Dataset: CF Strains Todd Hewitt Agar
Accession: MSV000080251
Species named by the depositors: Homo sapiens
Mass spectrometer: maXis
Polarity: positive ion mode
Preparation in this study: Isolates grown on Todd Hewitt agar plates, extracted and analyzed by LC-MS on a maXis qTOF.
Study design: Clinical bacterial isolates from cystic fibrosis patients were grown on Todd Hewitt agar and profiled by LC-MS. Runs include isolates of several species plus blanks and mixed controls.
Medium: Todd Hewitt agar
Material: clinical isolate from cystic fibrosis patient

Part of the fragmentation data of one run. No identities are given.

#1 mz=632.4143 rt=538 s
TOP [>70%]: 632.411 | HIGH [30-70%]: 572.385 | MID [10-30%]: 117.107 308.146 460.262 463.228 464.253 483.505 517.265 520.288 521.281 521.312 573.391 575.348 576.381 629.416 630.420 630.472

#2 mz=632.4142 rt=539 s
TOP [>70%]: 632.414 | MID [10-30%]: 251.092 254.245 308.154 408.170 460.260 463.226 506.349 520.288 572.394 573.393 576.383 629.404 630.394 | LOW [<10%]: 249.079 306.160 477.327 629.460

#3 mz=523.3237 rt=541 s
TOP [>70%]: 523.324 | HIGH [30-70%]: 521.305 | MID [10-30%]: 94.031 132.103 163.109 190.125 192.137 218.117 247.119 264.125 265.120 266.102 333.271 388.911 411.199 425.388 444.729 519.318

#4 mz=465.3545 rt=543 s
TOP [>70%]: 465.354 | MID [10-30%]: 190.124 191.111 232.131 306.204 | LOW [<10%]: 121.015 121.106 145.102 163.115 164.076 171.083 235.097 251.154 278.151 296.330 354.228 420.465 463.332

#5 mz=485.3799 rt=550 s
TOP [>70%]: 485.382 | LOW [<10%]: 74.976 150.089 158.016 161.075 184.990 197.078 206.998 309.711 367.068 403.471 414.389 439.359 442.243 449.362 469.265 482.257 482.347

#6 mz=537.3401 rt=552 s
TOP [>70%]: 537.336 | HIGH [30-70%]: 213.076 | MID [10-30%]: 122.074 139.078 147.106 155.072 167.062 191.108 208.135 236.129 250.119 292.105 298.140 363.176 423.194 425.216 481.304 535.325

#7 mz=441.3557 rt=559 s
TOP [>70%]: 441.357 | MID [10-30%]: 121.103 123.113 153.122 167.035 173.083 199.811 312.211 328.190 350.297 409.757 | LOW [<10%]: 95.082 164.150 277.222 283.268 301.099 327.174 438.501

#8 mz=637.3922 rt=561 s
TOP [>70%]: 211.096 637.392 | HIGH [30-70%]: 212.098 | MID [10-30%]: 150.089 205.140 208.106 209.083 227.089 251.088 292.158 313.142 342.156 465.277 525.266 577.374 577.407 578.370 635.374

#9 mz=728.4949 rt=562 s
TOP [>70%]: 685.436 686.440 | MID [10-30%]: 157.112 166.089 175.130 184.077 186.124 215.151 501.340 591.534 685.328 724.427 724.463 725.434 726.509 728.495 | LOW [<10%]: 166.119 244.163

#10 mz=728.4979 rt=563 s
TOP [>70%]: 685.436 | HIGH [30-70%]: 686.440 728.494 | MID [10-30%]: 117.091 157.106 186.125 210.113 215.142 221.134 233.176 244.162 302.712 311.112 323.159 383.309 392.810 591.550 687.447

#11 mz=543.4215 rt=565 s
TOP [>70%]: 543.424 | MID [10-30%]: 93.073 121.064 137.061 163.087 176.065 179.113 183.067 184.060 225.078 239.088 241.044 259.142 300.141 327.195 336.936 370.259 422.862

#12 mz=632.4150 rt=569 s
TOP [>70%]: 632.414 | HIGH [30-70%]: 293.175 | MID [10-30%]: 266.140 308.147 460.271 516.340 572.398 573.398 630.391 | LOW [<10%]: 216.101 244.130 280.158 308.199 309.147 518.262 521.287 570.372 575.395

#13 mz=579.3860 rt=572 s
TOP [>70%]: 579.387 | HIGH [30-70%]: 577.372 | MID [10-30%]: 123.117 140.070 140.916 265.159 282.276 318.392 335.187 353.121 446.251 447.286 448.246 467.258 523.373 539.339 560.374 576.433

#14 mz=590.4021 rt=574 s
TOP [>70%]: 478.279 590.402 | MID [10-30%]: 184.890 193.116 227.206 260.124 281.191 313.195 324.107 327.333 365.828 377.208 423.889 445.199 461.354 479.284 587.546 | LOW [<10%]: 239.750

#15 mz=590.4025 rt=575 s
TOP [>70%]: 590.400 | MID [10-30%]: 61.982 133.145 366.151 478.276 479.284 587.553 | LOW [<10%]: 111.119 116.017 162.907 175.142 177.094 237.141 242.847 309.326 310.313 330.244 490.387

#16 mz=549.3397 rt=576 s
TOP [>70%]: 377.194 546.372 549.341 | HIGH [30-70%]: 165.053 183.066 293.175 437.215 489.320 547.385 | MID [10-30%]: 137.059 243.237 294.178 317.165 376.188 376.231 378.202 439.218 490.322

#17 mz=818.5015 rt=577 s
TOP [>70%]: 818.505 | MID [10-30%]: 157.086 158.121 221.122 241.174 268.165 284.819 286.720 395.178 462.271 486.253 646.302 675.489 720.426 757.490 758.482 | LOW [<10%]: 115.072 360.188

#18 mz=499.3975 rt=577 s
TOP [>70%]: 499.398 | LOW [<10%]: 81.053 107.083 132.105 142.004 164.109 167.071 179.116 184.888 215.150 229.010 308.114 315.885 432.171 453.145 457.282 461.485 480.449

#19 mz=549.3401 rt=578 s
TOP [>70%]: 293.171 | HIGH [30-70%]: 165.055 294.176 489.317 546.374 547.381 549.341 | MID [10-30%]: 181.051 183.064 222.113 227.087 376.190 377.211 378.194 391.280 434.245 438.212 490.321

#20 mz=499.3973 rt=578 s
TOP [>70%]: 499.398 | MID [10-30%]: 99.086 205.129 237.186 296.139 321.178 336.276 459.263 496.845 | LOW [<10%]: 140.068 144.089 149.131 284.816 345.237 379.404 411.287 480.419 482.985

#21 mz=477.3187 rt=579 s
TOP [>70%]: 477.318 | MID [10-30%]: 153.054 249.114 266.170 293.173 311.293 365.193 | LOW [<10%]: 97.109 127.077 155.064 180.930 227.176 243.195 304.163 307.128 325.733 367.204 419.304

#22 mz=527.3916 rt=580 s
TOP [>70%]: 527.392 | MID [10-30%]: 133.090 164.927 166.055 171.143 178.090 184.895 184.987 203.087 211.065 240.162 250.116 321.171 325.310 343.245 385.269 481.287 | LOW [<10%]: 403.220

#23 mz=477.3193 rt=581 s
TOP [>70%]: 477.318 | MID [10-30%]: 153.056 171.067 311.296 365.190 417.290 | LOW [<10%]: 107.056 123.089 125.119 139.117 221.149 243.197 253.080 293.200 312.304 366.196 415.470 474.362

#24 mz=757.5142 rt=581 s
TOP [>70%]: 757.512 | HIGH [30-70%]: 186.123 755.504 755.546 | MID [10-30%]: 132.102 157.101 175.133 215.139 242.286 273.187 280.152 299.246 361.759 426.725 436.227 664.009 753.513 755.684

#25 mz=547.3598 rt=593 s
TOP [>70%]: 157.083 | HIGH [30-70%]: 413.270 | MID [10-30%]: 158.085 193.962 248.127 324.140 414.270 | LOW [<10%]: 89.966 202.130 205.183 208.095 263.172 275.088 280.139 301.147 302.138 378.228 434.249

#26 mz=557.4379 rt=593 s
TOP [>70%]: 557.439 | MID [10-30%]: 131.052 174.829 206.122 271.183 555.418 | LOW [<10%]: 85.031 104.062 150.051 150.099 170.068 179.103 190.029 209.115 234.115 243.083 296.190 386.234

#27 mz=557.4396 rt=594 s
TOP [>70%]: 557.441 | MID [10-30%]: 221.084 386.233 413.263 446.248 448.260 498.353 500.355 | LOW [<10%]: 149.064 170.083 193.118 195.060 206.172 209.117 418.475 430.149 447.245 478.496

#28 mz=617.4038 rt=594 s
TOP [>70%]: 617.405 | HIGH [30-70%]: 175.132 203.121 206.144 293.204 301.148 317.176 387.971 399.024 413.270 416.290 420.792 | MID [10-30%]: 157.120 227.074 228.091 251.038 335.194 485.277

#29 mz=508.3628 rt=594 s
TOP [>70%]: 149.022 | HIGH [30-70%]: 118.088 | MID [10-30%]: 59.032 78.033 101.068 123.093 149.129 177.139 203.168 209.189 231.142 256.265 272.220 281.135 445.401 493.293 505.331 506.332

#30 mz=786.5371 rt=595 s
TOP [>70%]: 786.546 | HIGH [30-70%]: 117.093 175.133 244.167 | MID [10-30%]: 186.128 215.165 216.158 273.185 361.215 365.159 393.133 413.267 414.260 447.309 562.361 589.360 698.942 784.489

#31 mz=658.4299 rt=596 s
TOP [>70%]: 658.423 | HIGH [30-70%]: 546.306 599.440 656.454 | MID [10-30%]: 120.930 124.092 138.969 145.066 230.195 237.107 295.198 488.331 495.267 551.328 577.458 598.415 600.429 655.462

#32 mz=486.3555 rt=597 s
TOP [>70%]: 486.354 | HIGH [30-70%]: 374.228 | MID [10-30%]: 166.104 176.059 216.989 233.123 248.239 258.922 262.104 262.134 294.015 336.797 375.235 377.180 | LOW [<10%]: 225.179 449.842 450.517 484.231

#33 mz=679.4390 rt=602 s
TOP [>70%]: 679.437 | HIGH [30-70%]: 677.416 | MID [10-30%]: 97.099 177.113 195.104 222.090 237.076 239.090 281.102 423.286 477.318 553.416 566.354 577.451 578.444 619.414 631.420 637.471

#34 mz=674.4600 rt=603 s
TOP [>70%]: 674.460 | MID [10-30%]: 130.161 156.141 171.177 239.094 245.167 338.163 506.292 535.479 672.441 672.537 | LOW [<10%]: 142.120 167.926 203.127 255.165 338.039 343.197 562.335

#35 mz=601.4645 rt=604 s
TOP [>70%]: 601.465 | MID [10-30%]: 152.110 239.092 261.073 295.920 298.233 302.788 304.152 312.291 315.221 379.234 421.244 455.128 467.836 550.381 588.502 597.613 598.433

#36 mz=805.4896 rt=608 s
TOP [>70%]: 415.174 471.239 527.302 | HIGH [30-70%]: 416.181 528.306 581.232 | MID [10-30%]: 149.062 205.118 267.122 311.111 417.176 472.241 563.228 564.234 619.288 675.341 676.354 803.548

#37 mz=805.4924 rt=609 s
TOP [>70%]: 415.174 471.239 527.299 | HIGH [30-70%]: 472.242 528.300 | MID [10-30%]: 416.182 417.354 471.297 529.298 563.227 581.236 582.241 583.360 619.289 675.348 731.417 747.501 802.491

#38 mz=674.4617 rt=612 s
TOP [>70%]: 674.461 | HIGH [30-70%]: 294.134 | MID [10-30%]: 207.134 250.144 276.121 293.169 295.138 335.218 391.284 421.254 422.259 477.317 502.309 | LOW [<10%]: 149.063 198.095 239.094 312.146 671.469

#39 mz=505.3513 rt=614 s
TOP [>70%]: 505.348 | MID [10-30%]: 109.100 134.027 175.037 184.893 240.237 292.310 325.164 337.166 341.190 375.238 393.229 427.840 457.279 468.336 503.287 503.439 | LOW [<10%]: 233.093

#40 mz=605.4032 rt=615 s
TOP [>70%]: 605.405 | HIGH [30-70%]: 322.166 603.413 | MID [10-30%]: 153.049 176.059 188.156 195.066 225.074 233.131 253.140 281.142 315.229 323.177 421.258 493.278 495.263 546.409 602.434

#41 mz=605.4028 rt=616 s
TOP [>70%]: 605.402 | MID [10-30%]: 179.068 207.065 225.076 297.204 322.162 493.273 | LOW [<10%]: 169.051 189.134 205.958 252.151 421.255 433.249 546.416 551.341 577.453 602.433 603.421

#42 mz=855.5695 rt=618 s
TOP [>70%]: 855.567 | HIGH [30-70%]: 415.225 688.476 | MID [10-30%]: 333.182 416.236 421.257 427.202 488.272 516.315 517.342 524.469 549.486 572.367 686.469 687.470 714.473 734.477 853.564

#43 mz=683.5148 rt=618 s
TOP [>70%]: 308.149 | HIGH [30-70%]: 306.133 309.151 | MID [10-30%]: 244.131 251.090 262.148 278.133 288.124 291.140 303.148 326.166 382.223 516.339 519.364 520.379 574.327 576.351 628.455

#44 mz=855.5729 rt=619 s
TOP [>70%]: 855.571 | MID [10-30%]: 378.208 415.225 517.336 688.483 691.445 853.583 | LOW [<10%]: 203.132 220.957 370.218 387.219 396.119 477.318 501.166 545.459 551.315 617.522 686.465

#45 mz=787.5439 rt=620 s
TOP [>70%]: 787.545 | MID [10-30%]: 293.151 618.514 705.540 727.528 728.531 783.541 785.498 | LOW [<10%]: 121.079 281.135 301.155 361.168 514.129 515.338 588.383 728.992 784.553 786.018

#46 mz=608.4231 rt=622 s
TOP [>70%]: 605.405 606.404 608.421 | HIGH [30-70%]: 227.092 495.294 547.395 | MID [10-30%]: 165.055 179.078 181.082 207.067 209.082 225.077 226.080 282.279 421.266 496.292 545.377 604.437

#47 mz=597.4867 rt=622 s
TOP [>70%]: 264.123 | HIGH [30-70%]: 192.140 488.299 | MID [10-30%]: 89.067 149.060 163.111 190.124 207.064 220.098 236.127 262.106 280.116 282.140 318.169 376.174 444.320 489.301 490.307

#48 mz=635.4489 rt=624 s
TOP [>70%]: 633.433 635.450 | MID [10-30%]: 157.083 409.185 521.309 523.323 524.327 632.448 | LOW [<10%]: 153.132 170.115 191.897 216.158 226.949 297.056 347.191 400.117 401.175 521.394

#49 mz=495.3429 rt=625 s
TOP [>70%]: 495.348 | HIGH [30-70%]: 383.218 | MID [10-30%]: 81.073 149.093 154.083 184.889 185.891 226.895 253.039 287.830 318.793 333.863 336.794 343.828 376.178 384.220 425.798 452.312

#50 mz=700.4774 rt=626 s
TOP [>70%]: 700.473 | HIGH [30-70%]: 320.147 697.511 | MID [10-30%]: 97.111 173.062 188.178 218.793 256.128 267.083 322.170 336.170 416.200 419.239 513.334 589.383 640.452 698.440 698.502

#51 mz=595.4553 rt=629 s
TOP [>70%]: 595.456 | MID [10-30%]: 97.105 262.157 264.123 294.240 300.896 310.314 313.248 331.181 332.104 384.771 391.259 463.260 478.279 513.353 518.333 519.314 593.380

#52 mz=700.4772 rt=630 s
TOP [>70%]: 700.481 | HIGH [30-70%]: 320.147 698.952 | MID [10-30%]: 87.045 89.063 149.134 182.895 256.136 269.198 270.982 324.157 379.210 528.329 530.331 588.364 620.415 640.461 641.464

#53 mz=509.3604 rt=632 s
TOP [>70%]: 509.362 | MID [10-30%]: 397.233 398.236 | LOW [<10%]: 184.887 187.146 239.138 242.844 293.242 323.320 369.793 371.175 373.311 383.337 437.453 445.200 467.329 469.817 507.355

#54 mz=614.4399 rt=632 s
TOP [>70%]: 614.441 | MID [10-30%]: 95.084 166.025 243.995 282.887 309.330 312.323 342.770 390.185 502.312 503.318 519.388 555.486 559.645 566.562 573.306 611.870 612.424

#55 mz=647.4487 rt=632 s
TOP [>70%]: 647.449 | HIGH [30-70%]: 535.319 | MID [10-30%]: 157.083 157.106 182.130 184.890 227.101 250.953 269.172 329.761 388.398 405.255 534.343 536.406 579.375 609.328 645.464 645.481

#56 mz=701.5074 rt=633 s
TOP [>70%]: 701.506 | LOW [<10%]: 107.969 116.974 158.152 237.156 265.104 274.142 313.201 341.153 347.753 351.209 353.254 371.270 376.169 460.327 589.382 590.273 699.451

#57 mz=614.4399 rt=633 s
TOP [>70%]: 614.440 | HIGH [30-70%]: 502.315 | MID [10-30%]: 212.059 221.043 221.072 238.177 259.076 263.156 268.826 310.306 322.209 481.296 487.368 503.328 504.325 573.323 611.379 611.872

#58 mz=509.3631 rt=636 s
TOP [>70%]: 509.363 | HIGH [30-70%]: 397.235 | LOW [<10%]: 118.088 133.090 155.067 184.891 189.865 217.872 285.812 318.793 336.801 372.184 377.209 395.214 398.235 432.359 467.339 507.439

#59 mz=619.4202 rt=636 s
TOP [>70%]: 619.421 | MID [10-30%]: 97.101 157.183 380.315 404.311 439.885 456.279 467.846 507.294 507.336 508.322 559.406 563.360 573.382 616.473 617.431 617.462 617.898

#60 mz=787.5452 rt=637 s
TOP [>70%]: 787.545 | HIGH [30-70%]: 727.521 | MID [10-30%]: 401.267 449.944 532.385 617.510 618.511 675.445 705.556 785.518 786.013 | LOW [<10%]: 153.145 233.181 277.173 495.354 582.308 586.850 704.457

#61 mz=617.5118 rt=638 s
TOP [>70%]: 507.294 617.520 | HIGH [30-70%]: 86.098 167.066 172.114 187.143 207.070 235.131 241.079 297.269 309.278 352.243 505.216 538.433 559.495 615.442 615.584 615.720

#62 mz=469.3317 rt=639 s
TOP [>70%]: 469.331 | HIGH [30-70%]: 268.231 289.286 329.171 381.980 | MID [10-30%]: 133.012 163.006 176.065 177.076 184.904 211.129 281.172 399.207 421.358 431.322 437.391 467.298 467.537

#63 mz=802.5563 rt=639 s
TOP [>70%]: 802.552 | HIGH [30-70%]: 293.178 335.225 734.472 735.474 | MID [10-30%]: 186.125 200.028 247.064 247.095 250.129 391.299 423.272 429.301 498.309 605.381 706.543 745.488 767.790

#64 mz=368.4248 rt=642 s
TOP [>70%]: 368.428 | MID [10-30%]: 93.071 100.076 151.156 223.128 248.243 279.155 324.327 325.328 349.318 366.384 | LOW [<10%]: 142.951 156.173 175.032 175.066 223.206 254.118 299.068

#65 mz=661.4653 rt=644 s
TOP [>70%]: 552.355 | HIGH [30-70%]: 380.207 523.471 661.464 | MID [10-30%]: 131.868 212.207 262.148 452.287 460.983 492.332 508.371 524.481 549.337 550.393 551.378 553.371 593.509 659.451

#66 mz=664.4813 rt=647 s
TOP [>70%]: 662.494 664.478 | HIGH [30-70%]: 523.468 | MID [10-30%]: 280.152 324.149 334.206 372.254 440.225 492.327 510.561 524.466 550.381 551.324 551.357 552.354 553.350 607.383 661.475

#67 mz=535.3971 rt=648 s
TOP [>70%]: 282.278 535.396 | MID [10-30%]: 162.995 177.163 184.083 203.158 281.303 281.344 282.313 282.824 283.292 299.308 378.297 421.262 449.353 469.325 533.327 533.375

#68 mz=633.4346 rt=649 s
TOP [>70%]: 633.436 | HIGH [30-70%]: 521.310 | LOW [<10%]: 158.962 179.111 195.065 222.052 241.076 251.089 354.339 409.192 515.004 521.421 522.311 523.319 577.375 577.484 625.317 631.405

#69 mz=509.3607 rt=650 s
TOP [>70%]: 509.362 | HIGH [30-70%]: 397.236 | MID [10-30%]: 356.196 398.238 | LOW [<10%]: 107.091 139.080 141.143 176.099 271.084 285.110 323.199 336.801 341.164 342.226 371.170 373.158 469.331 507.430

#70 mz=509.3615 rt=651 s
TOP [>70%]: 509.360 | HIGH [30-70%]: 397.236 | MID [10-30%]: 285.108 | LOW [<10%]: 139.150 176.059 184.890 212.077 284.287 286.114 287.126 323.194 324.207 339.170 356.197 398.241 467.399 477.180 506.199

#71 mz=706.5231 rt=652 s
TOP [>70%]: 706.521 | MID [10-30%]: 175.129 352.133 482.266 594.398 702.506 703.516 | LOW [<10%]: 203.130 288.124 324.144 353.191 357.046 371.154 483.286 595.409 607.388 635.451 704.462

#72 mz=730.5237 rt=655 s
TOP [>70%]: 730.523 | MID [10-30%]: 369.224 618.396 727.466 727.971 728.502 | LOW [<10%]: 99.084 117.090 247.149 279.088 297.100 349.286 351.232 453.235 572.891 674.495 685.414 710.469

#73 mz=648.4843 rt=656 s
TOP [>70%]: 406.221 | HIGH [30-70%]: 226.123 286.144 304.159 378.227 648.479 | MID [10-30%]: 190.121 207.150 244.166 245.119 276.171 322.164 360.217 379.239 462.294 490.359 518.345 531.406

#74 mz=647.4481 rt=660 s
TOP [>70%]: 647.448 | HIGH [30-70%]: 490.349 | MID [10-30%]: 190.125 193.051 211.060 286.142 287.151 304.153 322.162 350.161 378.225 406.224 423.197 434.283 462.280 535.327 587.427 645.495
